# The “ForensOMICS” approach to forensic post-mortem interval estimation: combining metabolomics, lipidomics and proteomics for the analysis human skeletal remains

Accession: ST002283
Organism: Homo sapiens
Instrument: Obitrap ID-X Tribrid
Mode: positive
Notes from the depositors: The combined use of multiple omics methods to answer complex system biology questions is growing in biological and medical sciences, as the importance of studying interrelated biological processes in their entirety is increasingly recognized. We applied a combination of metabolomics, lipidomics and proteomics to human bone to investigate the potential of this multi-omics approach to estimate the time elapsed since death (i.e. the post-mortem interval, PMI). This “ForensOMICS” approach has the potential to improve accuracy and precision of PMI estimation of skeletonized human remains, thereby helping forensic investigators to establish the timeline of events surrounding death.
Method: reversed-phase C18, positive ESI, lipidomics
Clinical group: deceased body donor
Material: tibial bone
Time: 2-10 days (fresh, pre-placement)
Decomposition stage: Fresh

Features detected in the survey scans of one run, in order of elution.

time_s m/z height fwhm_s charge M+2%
644 989.6792 7.2e5 16 - -
644 893.7209 3.8e6 13 - -
644 904.7972 2.6e6 12 1 -
644 1184.8464 1.8e6 10 - -
644 887.7324 1.6e6 10 - -
644 972.8237 1.2e6 8 1 -
644 929.7215 8.6e5 13 - -
645 523.0021 8.0e5 17 - -
647 724.6463 1.8e6 5 1 -
647 884.7819 3.8e6 12 - -
647 868.7889 1.0e6 8 - -
647 751.6654 7.4e5 5 1 -
648 919.7357 2.9e6 13 - -
649 907.7805 2.9e6 4 - -
649 880.7607 1.8e6 5 - -
649 920.7402 1.6e6 10 - -
649 850.7504 7.6e5 9 - -
649 955.7375 7.1e5 17 1 -
649 851.7545 6.6e5 1 - -
649 750.6621 1.4e6 6 - -
649 854.7451 1.2e6 3 - -
649 844.5882 1.1e6 2 - -
649 643.9096 8.6e5 9 - -
649 968.8279 7.2e5 9 - -
649 646.9717 7.0e5 8 - -
649 621.8957 6.8e5 23 - -
649 514.3920 6.8e5 8 - -
650 797.4989 1.5e6 9 1 -
650 709.9489 1.5e6 4 - -
650 754.4762 8.1e5 7 - -
650 540.4117 6.8e5 41 - -
650 950.8372 1.2e6 32 1 -
652 1128.3170 3.7e6 4 1 84
652 965.7807 9.6e5 13 - -
652 877.7700 9.5e5 21 - -
652 953.6510 7.9e5 8 - -
652 1158.3452 7.7e5 4 - -
652 672.5270 7.5e5 10 - -
652 508.6614 7.3e5 10 - -
652 554.3945 6.7e5 8 - -
652 864.0398 6.7e5 15 - -
652 840.7088 8.1e5 10 - -
653 601.5203 1.3e6 15 1 -
653 713.0113 9.5e5 9 - -
653 1082.8051 8.7e5 13 - -
653 987.8402 6.9e5 10 - -
653 815.5804 6.7e5 8 - -
653 867.7847 3.5e6 15 - -
653 988.8548 2.4e6 9 1 -
653 932.1391 8.3e5 7 - -
653 966.7842 7.3e5 13 - -
654 899.7653 2.2e6 26 - -
654 902.7817 1.3e6 10 - -
654 930.8135 8.9e5 17 1 -
654 551.5046 6.7e5 5 - -
654 874.7872 9.7e5 6 1 -
656 900.8045 8.0e5 6 - -
657 885.7838 8.9e5 7 - -
657 523.3370 7.4e5 13 - -
657 712.6461 3.2e6 6 1 -
657 856.7032 1.6e6 8 1 -
657 972.8591 9.2e5 11 1 -
657 842.7443 7.4e5 3 1 -
658 896.7909 3.5e6 7 1 17
658 873.7147 6.9e5 5 - -
659 894.7731 3.2e6 3 1 -
659 922.8087 3.1e6 8 1 -
659 743.6172 1.5e6 7 1 -
659 680.8076 7.2e5 27 - -
659 874.7580 7.0e5 10 - -
659 911.7553 6.9e5 8 - -
659 678.6766 6.8e5 4 - -
659 469.8639 6.5e5 25 - -
660 883.7225 2.0e6 9 1 -
661 794.7155 1.2e6 7 - -
662 906.7748 2.4e6 2 - -
662 882.7192 3.0e6 9 - -
662 838.7501 2.8e6 6 1 18
663 869.7215 3.2e6 6 1 -
663 769.6330 2.0e6 8 1 -
664 936.7672 6.6e5 4 - -
665 908.7349 2.2e6 6 1 -
665 976.8532 1.9e6 11 1 -
665 906.8131 1.5e6 5 1 -
665 970.8429 1.1e6 5 1 -
665 563.0697 2.6e6 67 - -
665 948.8240 2.4e6 8 1 -
665 911.8112 2.4e6 11 - -
665 795.6485 2.2e6 11 1 13
665 1002.8704 1.1e6 12 1 -
665 900.7739 1.1e6 12 1 -
665 921.6933 1.1e6 6 - -
665 950.7270 8.3e5 5 - -
665 583.7458 7.1e5 37 - -
665 953.7792 6.5e5 11 - -
666 921.7525 4.0e6 20 1 -
666 615.4875 1.1e6 5 - -
666 974.8396 1.6e6 12 1 -
667 821.6642 2.0e6 10 1 18
669 910.8074 4.1e6 11 - -
669 915.7653 9.1e5 10 - -
669 912.8150 7.9e5 11 - -
670 941.7795 2.8e6 14 1 -
670 519.0438 1.6e6 24 - -
670 622.4411 1.0e6 18 - -
670 749.0396 1.6e6 42 - -
670 596.3793 7.4e5 4 - -
671 505.8926 1.8e6 48 - -
671 990.8700 1.1e6 21 1 32
671 583.4114 1.1e6 17 - -
671 636.4473 1.1e6 21 - -
671 651.4565 9.3e5 3 - -
671 493.6520 8.7e5 12 - -
671 870.7535 3.8e6 12 1 22
671 848.6828 6.5e5 17 - -
674 752.6773 1.2e6 7 1 -
674 491.8773 1.0e6 10 - -
674 651.7915 9.1e5 12 - -
674 567.3628 8.2e5 6 - -
674 931.6371 7.1e5 4 - -
674 578.7482 6.8e5 24 - -
676 557.9160 3.5e6 58 - -
676 778.6931 2.8e6 5 1 -
676 858.7188 2.6e6 4 1 24
676 563.4042 2.5e6 39 - -
676 896.7685 2.4e6 6 1 -
676 804.7089 2.3e6 7 1 -
676 607.4309 2.1e6 4 - -
676 622.1060 2.0e6 6 - -
676 886.7477 2.0e6 5 1 -
676 550.4201 1.8e6 23 - -
676 878.7817 1.6e6 4 1 30
676 806.7225 1.5e6 8 1 -
676 621.3943 1.3e6 12 - -
676 549.0634 1.3e6 17 - -
676 597.7525 1.3e6 10 - -
676 904.7971 1.2e6 8 - -
676 847.6793 1.1e6 12 - -
676 523.0024 1.1e6 16 - -
676 612.7622 1.1e6 18 - -
676 833.7434 1.0e6 3 - -
676 708.5129 9.2e5 15 1 -
676 780.7055 9.0e5 7 - -
676 666.4665 8.9e5 3 - -
676 642.1131 8.9e5 6 - -
676 703.5392 8.3e5 6 - -
676 801.0636 8.3e5 12 - -
676 567.0283 8.0e5 7 - -
676 899.7108 6.9e5 6 1 -
676 873.6946 6.6e5 8 - -
677 932.8281 1.1e6 8 1 -
677 923.8456 1.2e6 9 - -
677 832.7390 1.0e6 9 - -
677 637.1158 9.7e5 3 - -
679 534.3884 8.8e5 19 - -
680 922.7795 1.5e6 12 - -
680 563.7385 1.5e6 11 - -
680 536.4046 1.2e6 10 - -
680 528.4073 1.1e6 47 - -
680 975.8791 6.6e5 6 - -
680 950.8661 7.7e5 6 - -
681 539.7195 9.1e5 11 - -
681 594.9478 9.1e5 23 - -
681 524.7100 9.4e5 11 - -
682 925.7836 2.5e6 15 1 -
682 830.7241 1.1e6 10 1 -
682 508.3270 9.0e5 16 - -
683 948.8588 4.3e6 10 1 -
683 974.8754 8.4e5 10 - -
683 950.7986 6.5e5 10 - -
684 564.0729 7.0e5 18 - -
684 951.8017 6.9e5 10 1 -
684 913.7675 1.3e6 8 - -
685 889.6897 8.5e5 11 1 -
685 493.9863 7.6e5 3 - -
686 912.7629 2.7e6 10 - -
686 915.7053 8.1e5 7 - -
687 938.7809 1.7e6 9 1 29
687 771.6484 3.8e6 5 1 16
687 745.6331 7.8e5 5 1 -
688 823.7505 8.3e5 5 - -
689 1184.8466 4.2e6 2 1 24
689 916.7967 4.1e6 2 1 -
689 468.3907 4.1e6 2 - -
689 644.4955 4.0e6 2 1 -
689 438.3802 3.9e6 2 1 -
689 788.6105 3.8e6 2 1 -
689 744.5845 3.8e6 2 1 -
689 577.7450 3.7e6 2 3 -
689 902.1280 3.6e6 3 2 -
689 646.4702 3.6e6 13 - -
689 746.5637 3.6e6 2 - -
689 858.6030 3.5e6 3 - -
689 684.5632 3.2e6 2 1 -
689 594.4464 3.2e6 32 - -
689 535.9031 3.1e6 26 - -
689 527.9056 3.1e6 44 - -
689 688.5218 2.9e6 2 1 -
689 756.5356 2.8e6 4 - -
689 790.5899 2.7e6 2 - -
689 548.7291 2.7e6 28 - -
689 602.4438 2.7e6 10 - -
689 727.0268 2.7e6 4 - -
689 923.6393 2.6e6 2 2 -
689 572.4332 2.6e6 11 - -
689 842.7235 2.6e6 2 1 -
689 476.3078 2.6e6 4 - -
689 683.0003 2.6e6 6 - -
689 800.5620 2.5e6 2 - -
689 534.0537 2.5e6 21 - -
689 945.6527 2.5e6 2 2 -
689 592.4208 2.5e6 22 3 -
689 540.4481 2.5e6 2 - -
689 705.0134 2.5e6 5 - -
689 607.0961 2.4e6 4 - -
689 771.0527 2.4e6 8 - -
689 432.2816 2.3e6 3 1 -
689 558.4179 2.3e6 2 - -
689 640.5370 2.3e6 2 1 -
689 732.5479 2.2e6 2 - -
689 513.8899 2.2e6 2 - -
689 700.5580 2.1e6 2 1 -
689 491.3755 2.1e6 62 - -
689 753.4727 2.1e6 2 2 -
689 660.9875 2.0e6 15 - -
689 554.0604 2.0e6 2 - -
689 822.5750 2.0e6 3 2 -
689 584.4744 2.0e6 2 1 -
689 888.1120 1.9e6 3 - -
689 793.0656 1.9e6 6 - -
689 539.0508 1.9e6 24 - -
689 424.3648 1.8e6 4 - -
689 636.7816 1.8e6 18 - -
689 520.3340 1.8e6 4 - -
689 665.4208 1.7e6 18 1 -
689 496.4219 1.7e6 2 - -
689 934.8081 1.6e6 3 1 -
689 519.3782 1.6e6 22 - -
689 596.5105 1.6e6 2 - -
689 731.9614 1.6e6 3 - -
689 775.4858 1.6e6 4 2 -
689 607.7650 1.5e6 4 - -
689 834.6160 1.5e6 2 - -
689 656.5322 1.5e6 2 - -
689 616.9610 1.5e6 6 - -
689 672.5272 1.4e6 3 - -
689 819.5122 1.4e6 3 2 -
689 859.1045 1.4e6 3 - -
689 612.5056 1.3e6 2 - -
689 797.4987 1.3e6 5 - -
689 713.0112 1.3e6 3 - -
689 452.3960 1.3e6 3 - -
689 628.5007 1.3e6 3 1 -
689 864.7659 1.3e6 3 - -
689 627.1030 1.3e6 3 - -
689 909.6239 1.2e6 5 2 -
689 628.4637 1.2e6 3 - -
689 932.7897 1.2e6 2 - -
689 735.0242 1.2e6 4 - -
689 552.4846 1.2e6 2 - -
689 863.5381 1.2e6 3 - -
689 716.5531 1.2e6 3 - -
689 564.3599 1.2e6 4 - -
689 612.4280 1.2e6 13 - -
689 888.7646 1.1e6 6 - -
689 537.6778 1.1e6 16 3 -
689 881.1181 1.1e6 6 - -
689 757.0371 1.1e6 15 - -
689 948.7918 1.1e6 3 - -
689 509.7000 1.1e6 12 3 -
689 776.5739 1.1e6 4 - -
689 641.7788 1.1e6 3 - -
689 779.0501 1.1e6 5 - -
689 967.6657 1.1e6 3 2 -
689 393.2109 1.0e6 2 - -
689 665.7982 1.0e6 3 3 -
689 363.3115 9.7e5 4 - -
689 483.8797 9.5e5 48 - -
689 989.6792 9.5e5 5 2 -
689 624.9579 9.3e5 8 - -
689 572.9346 8.8e5 6 - -
689 508.4584 8.8e5 3 - -
689 760.5788 8.6e5 2 - -
689 496.3860 8.6e5 2 - -
689 856.7399 8.5e5 9 - -
689 845.0891 8.2e5 2 - -
689 664.4616 8.0e5 6 - -
689 569.0703 7.6e5 5 - -
689 550.9214 7.1e5 18 - -
689 695.4830 6.8e5 10 - -
689 602.9452 6.7e5 12 - -
689 524.4530 6.6e5 4 - -
689 577.3676 6.6e5 6 - -
689 1011.6906 6.6e5 2 2 -
689 923.7690 4.3e6 8 1 -
689 866.7812 3.5e6 5 1 19
689 921.7739 9.7e5 6 - -
690 871.7403 8.8e5 5 - -
692 825.6862 1.4e6 9 - -
692 860.7704 8.5e5 9 - -
693 842.0267 7.0e5 11 - -
694 850.6981 4.1e6 9 1 10
694 886.7864 7.9e5 8 1 -
695 568.4014 1.3e6 13 - -
696 533.7190 2.2e6 6 - -
696 901.7975 8.2e5 12 - -
696 613.0967 6.9e5 5 - -
697 790.5901 2.0e6 2 - -
697 1009.7448 1.9e6 4 - -
697 1185.8494 1.9e6 2 - -
697 1097.7971 1.9e6 3 1 -
697 902.6288 1.8e6 4 - -
697 921.6924 1.6e6 3 - -
697 659.5148 1.5e6 3 - -
697 804.7814 1.1e6 4 - -
697 598.0863 1.1e6 6 - -
697 866.6006 1.1e6 4 - -
697 601.4720 9.9e5 6 - -
697 569.0704 9.3e5 2 - -
697 931.6369 8.9e5 4 - -
697 834.6164 8.8e5 6 - -
697 950.7270 8.6e5 3 - -
697 584.4380 8.2e5 4 - -
697 469.3940 7.1e5 13 - -
697 906.7733 6.9e5 3 - -
699 666.4673 7.9e5 8 - -
699 877.7176 1.2e6 11 1 -
700 891.6847 7.4e5 5 1 -
701 901.7262 4.2e6 7 1 24
701 876.7140 3.4e6 11 - -
701 946.7876 6.8e5 6 - -
701 920.7709 1.6e6 5 1 -
702 598.4211 7.3e5 10 - -
702 936.7658 7.3e5 22 - -
703 780.7088 3.4e6 6 1 20
704 811.6796 1.3e6 8 1 -
704 948.7999 8.1e5 5 1 -
705 861.7737 2.6e6 7 - -
705 914.7795 3.1e6 5 1 -
705 913.7685 2.6e6 6 - -
705 941.8006 1.2e6 6 1 -
705 891.7045 1.1e6 5 1 -
707 912.7657 3.8e6 6 - -
707 917.7201 1.0e6 4 1 -
708 860.7685 4.1e6 8 - -
708 940.7970 1.7e6 7 - -
708 837.6948 1.6e6 7 1 19
708 863.7104 1.5e6 7 1 -
708 596.3791 7.1e5 11 - -
709 886.7857 3.9e6 7 - -
709 548.3944 2.4e6 15 - -
709 539.3851 1.3e6 8 - -
709 568.7359 1.3e6 14 - -
709 651.1226 1.3e6 13 - -
709 563.7385 1.3e6 11 - -
709 622.4408 1.1e6 20 - -
709 469.3621 1.0e6 21 - -
709 627.4372 9.6e5 3 - -
709 554.3944 8.0e5 9 - -
709 581.7038 7.6e5 15 3 -
709 656.4544 6.8e5 4 - -
711 885.7736 2.4e6 7 - -
711 887.7899 2.3e6 7 - -
711 912.8029 1.4e6 5 1 -
711 553.7260 1.3e6 8 - -
711 889.7255 7.4e5 6 1 -
711 680.8077 7.3e5 13 - -
711 504.3687 7.2e5 22 3 -
712 583.7457 6.9e5 14 - -
713 884.7708 3.3e6 7 - -
713 700.6285 2.1e6 11 1 -
713 483.3778 2.0e6 10 - -
713 621.7716 1.8e6 11 1 -
713 948.8025 1.6e6 4 1 -
713 728.6600 1.3e6 11 - -
713 612.4279 1.3e6 8 - -
713 508.6612 8.1e5 14 - -
713 823.0766 7.2e5 8 - -
713 927.7420 2.1e6 3 1 30
715 938.7812 8.4e5 10 - -
715 841.6693 6.6e5 5 1 -
716 797.7359 3.4e6 5 1 -
716 894.8126 7.6e5 4 - -
718 862.7855 1.1e6 6 1 -
718 801.6861 8.5e5 5 - -
718 948.8590 8.3e5 9 1 -
718 920.8283 2.7e6 6 1 24
718 827.7016 2.1e6 5 1 -
718 931.6364 8.5e5 13 2 -
720 836.5898 4.2e6 2 - -
720 797.4989 2.0e6 3 - -
720 888.8009 1.7e6 5 1 -
720 753.4728 1.7e6 10 - -
720 775.4855 1.6e6 3 2 -
720 820.8309 1.5e6 6 - -
720 841.5250 1.2e6 11 - -
720 919.6986 1.1e6 5 - -
720 688.4366 1.1e6 3 - -
720 575.5045 9.4e5 7 - -
720 549.4884 7.9e5 6 - -
